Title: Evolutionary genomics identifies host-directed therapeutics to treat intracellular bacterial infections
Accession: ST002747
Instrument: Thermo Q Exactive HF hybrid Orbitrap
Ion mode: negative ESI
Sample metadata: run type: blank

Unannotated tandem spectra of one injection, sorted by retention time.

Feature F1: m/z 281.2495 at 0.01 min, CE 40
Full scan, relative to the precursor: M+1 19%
strong (>30%): 281.2485
weak (<5%): 109.0541

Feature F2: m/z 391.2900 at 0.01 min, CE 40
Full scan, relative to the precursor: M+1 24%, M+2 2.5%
strong (>30%): 59.0125
medium (5-30%): 160.8749 186.9289 301.7889
weak (<5%): 57.0724

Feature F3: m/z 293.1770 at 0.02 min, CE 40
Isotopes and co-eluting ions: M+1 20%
strong (>30%): 136.0881 193.1594 220.1465 221.1536 236.1050 293.1773
medium (5-30%): 96.9590 192.1157 249.1857

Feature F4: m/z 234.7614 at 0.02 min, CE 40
strong (>30%): 134.8645 136.8617
medium (5-30%): 59.0125 132.8670 234.7616

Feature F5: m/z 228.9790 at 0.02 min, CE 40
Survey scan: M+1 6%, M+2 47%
strong (>30%): 83.0239 228.9784
medium (5-30%): 160.9770
weak (<5%): 130.9300

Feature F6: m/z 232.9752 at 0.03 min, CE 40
strong (>30%): 59.0125 132.8669 134.8643
medium (5-30%): 188.9850 232.9760

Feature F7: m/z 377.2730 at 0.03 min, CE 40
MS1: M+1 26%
strong (>30%): 53.9271 116.0282 123.8471 250.1293 301.7797

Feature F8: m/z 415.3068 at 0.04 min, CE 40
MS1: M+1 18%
strong (>30%): 59.0125
medium (5-30%): 91.2970 108.1776 111.3042 123.3937 150.5966

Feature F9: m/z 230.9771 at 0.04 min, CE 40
strong (>30%): 83.0239 132.8669
medium (5-30%): 59.0128 95.8578 162.9758 209.8636 230.9790

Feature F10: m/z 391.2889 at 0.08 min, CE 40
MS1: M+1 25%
strong (>30%): 59.0125
weak (<5%): 53.9160 131.8868 172.8323 318.2417

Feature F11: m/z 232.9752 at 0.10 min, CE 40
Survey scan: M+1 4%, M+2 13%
strong (>30%): 59.0125
medium (5-30%): 188.9852 232.9753
weak (<5%): 214.9128

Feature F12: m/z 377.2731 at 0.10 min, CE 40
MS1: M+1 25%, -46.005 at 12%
strong (>30%): 58.9627 63.9939 216.7882 301.7798

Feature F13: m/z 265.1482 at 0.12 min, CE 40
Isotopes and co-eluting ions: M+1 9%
strong (>30%): 96.9589 265.1482
medium (5-30%): 58.0814 161.8333

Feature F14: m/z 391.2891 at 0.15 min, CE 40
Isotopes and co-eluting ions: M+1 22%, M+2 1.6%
strong (>30%): 59.0126
medium (5-30%): 301.7950 309.8633
weak (<5%): 99.0551 101.0115

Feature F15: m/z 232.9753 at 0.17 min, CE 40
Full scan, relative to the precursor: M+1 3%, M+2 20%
strong (>30%): 59.0125
medium (5-30%): 188.9852 214.9144
weak (<5%): 180.1436 232.9753

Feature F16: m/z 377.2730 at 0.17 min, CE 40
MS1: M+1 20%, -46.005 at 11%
strong (>30%): 211.0520 222.0207 277.1184 278.9090 301.7888

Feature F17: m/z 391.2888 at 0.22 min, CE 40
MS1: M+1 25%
strong (>30%): 59.0125
medium (5-30%): 301.8028
weak (<5%): 54.4226 55.4018 57.5117 57.5563 59.8196 62.1009 109.7849 149.4521 221.9359 239.4878

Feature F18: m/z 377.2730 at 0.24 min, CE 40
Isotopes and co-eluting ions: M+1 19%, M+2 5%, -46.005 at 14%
strong (>30%): 61.7740 65.2309 71.9098 75.9625 85.6577 280.6516 301.7804

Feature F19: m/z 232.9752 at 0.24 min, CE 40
strong (>30%): 59.0125
medium (5-30%): 188.9844 210.1568 214.9143
weak (<5%): 110.9658

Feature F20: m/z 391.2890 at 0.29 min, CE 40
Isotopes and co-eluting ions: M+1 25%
strong (>30%): 59.0126
medium (5-30%): 301.8008
weak (<5%): 50.2872 86.0268 95.8494 169.6308 252.5795 331.4484

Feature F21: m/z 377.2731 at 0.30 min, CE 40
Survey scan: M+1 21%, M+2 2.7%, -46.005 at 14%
strong (>30%): 50.9710 64.9829 240.2598 297.9972 301.7932

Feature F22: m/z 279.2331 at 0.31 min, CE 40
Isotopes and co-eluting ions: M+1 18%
strong (>30%): 279.2327
medium (5-30%): 70.9831 90.9992 96.9581 189.1917

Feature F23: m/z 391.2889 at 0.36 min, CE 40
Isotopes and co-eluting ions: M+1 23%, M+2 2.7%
strong (>30%): 59.0125
medium (5-30%): 301.8005
weak (<5%): 101.9077 109.8868 116.8987 254.7190

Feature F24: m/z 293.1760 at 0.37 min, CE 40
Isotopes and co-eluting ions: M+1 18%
strong (>30%): 136.0885 192.1160 193.1593 220.1470 221.1549 236.1049 249.1869 293.1778
medium (5-30%): 71.0127 96.9591

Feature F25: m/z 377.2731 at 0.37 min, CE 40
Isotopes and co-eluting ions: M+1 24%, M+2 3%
strong (>30%): 50.8131 135.5750 181.6042 193.5976 301.7736 301.8097

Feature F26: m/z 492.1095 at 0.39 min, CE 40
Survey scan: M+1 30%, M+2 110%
strong (>30%): 184.8756 202.8864 220.8533 456.1304 492.1108
medium (5-30%): 61.9871 86.0875 168.1481 301.7959 439.0710

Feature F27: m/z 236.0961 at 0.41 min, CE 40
strong (>30%): 63.9611 79.9561 236.0955
medium (5-30%): 116.0531 126.1276 172.1334 188.1104
weak (<5%): 58.9497

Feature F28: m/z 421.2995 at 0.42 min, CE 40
strong (>30%): 89.0232
medium (5-30%): 96.9596 108.9465 301.7743

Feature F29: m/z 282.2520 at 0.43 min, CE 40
strong (>30%): 282.2519
medium (5-30%): 79.9563
weak (<5%): 69.9474 211.1421

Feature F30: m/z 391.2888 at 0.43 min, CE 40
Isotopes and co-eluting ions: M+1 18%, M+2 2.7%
strong (>30%): 59.0125
weak (<5%): 87.0077 89.0235

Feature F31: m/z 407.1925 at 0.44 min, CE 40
strong (>30%): 50.4785 52.1183 68.6022 103.9122 110.9563 301.7793

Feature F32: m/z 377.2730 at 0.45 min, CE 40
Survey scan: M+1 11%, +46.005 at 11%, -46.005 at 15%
strong (>30%): 89.0234 196.5845 329.6929 352.8512

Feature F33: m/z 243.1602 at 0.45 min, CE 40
strong (>30%): 181.1592 225.1494
medium (5-30%): 182.1628 226.1530

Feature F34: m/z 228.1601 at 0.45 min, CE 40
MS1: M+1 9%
strong (>30%): 156.0118 228.1604
medium (5-30%): 57.9882 141.0006 167.1431 174.1302 198.1070 211.1336

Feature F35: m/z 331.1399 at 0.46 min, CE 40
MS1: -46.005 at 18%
strong (>30%): 59.0128 127.0000 301.7878
medium (5-30%): 57.9947 189.1794

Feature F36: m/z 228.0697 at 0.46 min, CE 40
strong (>30%): 141.0005 156.0114 211.1339 228.0697
medium (5-30%): 56.9942 89.9574 92.0496 94.1064 132.9373 167.1437 226.0512

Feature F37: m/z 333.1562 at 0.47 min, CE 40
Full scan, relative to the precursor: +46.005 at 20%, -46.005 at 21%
strong (>30%): 57.0332 87.0076 95.0491 113.0594 118.0205 301.8064 333.1530

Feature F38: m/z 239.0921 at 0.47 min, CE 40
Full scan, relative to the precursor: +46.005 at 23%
strong (>30%): 57.0334 83.0127 87.0075 89.0232 111.0441 139.0759 151.1120 195.1039 195.1379 239.0941
medium (5-30%): 97.0653 98.9748 136.8340

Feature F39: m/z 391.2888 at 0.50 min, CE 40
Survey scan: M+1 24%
strong (>30%): 59.0126
medium (5-30%): 55.0359 199.8088 234.2328 301.7922

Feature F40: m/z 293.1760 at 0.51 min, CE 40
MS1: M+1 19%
strong (>30%): 220.1463 221.1542 236.1051 293.1768
medium (5-30%): 71.0128 136.0883 177.0918 192.1149 193.1588 205.1236 221.1768 249.1862
weak (<5%): 59.9829 90.9064

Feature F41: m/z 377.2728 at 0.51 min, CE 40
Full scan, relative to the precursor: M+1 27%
strong (>30%): 70.7613 73.0505 268.2450 301.7858

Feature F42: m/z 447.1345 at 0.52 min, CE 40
strong (>30%): 447.1349
medium (5-30%): 57.0612 59.0127 78.9579 78.9994 149.0000 246.9097

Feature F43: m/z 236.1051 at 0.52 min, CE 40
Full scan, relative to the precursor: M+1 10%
strong (>30%): 177.0910 192.1147 236.1054
medium (5-30%): 52.0607 63.0384 68.0613 81.0029 140.9128

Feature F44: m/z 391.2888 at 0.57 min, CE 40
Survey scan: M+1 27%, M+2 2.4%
strong (>30%): 59.0126
medium (5-30%): 117.0718 301.7869
weak (<5%): 351.4001

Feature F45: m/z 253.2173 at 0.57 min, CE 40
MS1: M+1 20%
strong (>30%): 253.2172
weak (<5%): 141.9201

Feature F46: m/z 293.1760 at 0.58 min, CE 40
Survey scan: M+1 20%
strong (>30%): 79.9559 136.0884 193.1584 220.1461 221.1542 236.1052 293.1774
medium (5-30%): 71.0129 79.9516 96.9587 123.8987 177.0910 192.1153 249.1848

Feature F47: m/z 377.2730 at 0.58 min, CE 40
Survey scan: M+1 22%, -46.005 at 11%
strong (>30%): 70.8081 87.7458 117.7473 132.2258 176.2234 198.6749 237.4633 301.7994

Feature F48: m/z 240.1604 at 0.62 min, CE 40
strong (>30%): 196.1711 240.1604
medium (5-30%): 51.6096 99.3222 208.7187

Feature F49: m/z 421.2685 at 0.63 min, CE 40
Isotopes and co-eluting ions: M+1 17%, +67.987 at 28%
strong (>30%): 214.1817 301.7992 339.2655
medium (5-30%): 62.9953 114.9774 219.1902 345.2320 349.2506

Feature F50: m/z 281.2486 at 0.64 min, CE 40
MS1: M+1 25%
strong (>30%): 281.2485
weak (<5%): 281.1752

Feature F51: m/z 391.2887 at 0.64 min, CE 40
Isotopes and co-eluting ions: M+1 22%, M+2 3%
strong (>30%): 59.0125
medium (5-30%): 301.7933
weak (<5%): 77.0836 122.9501
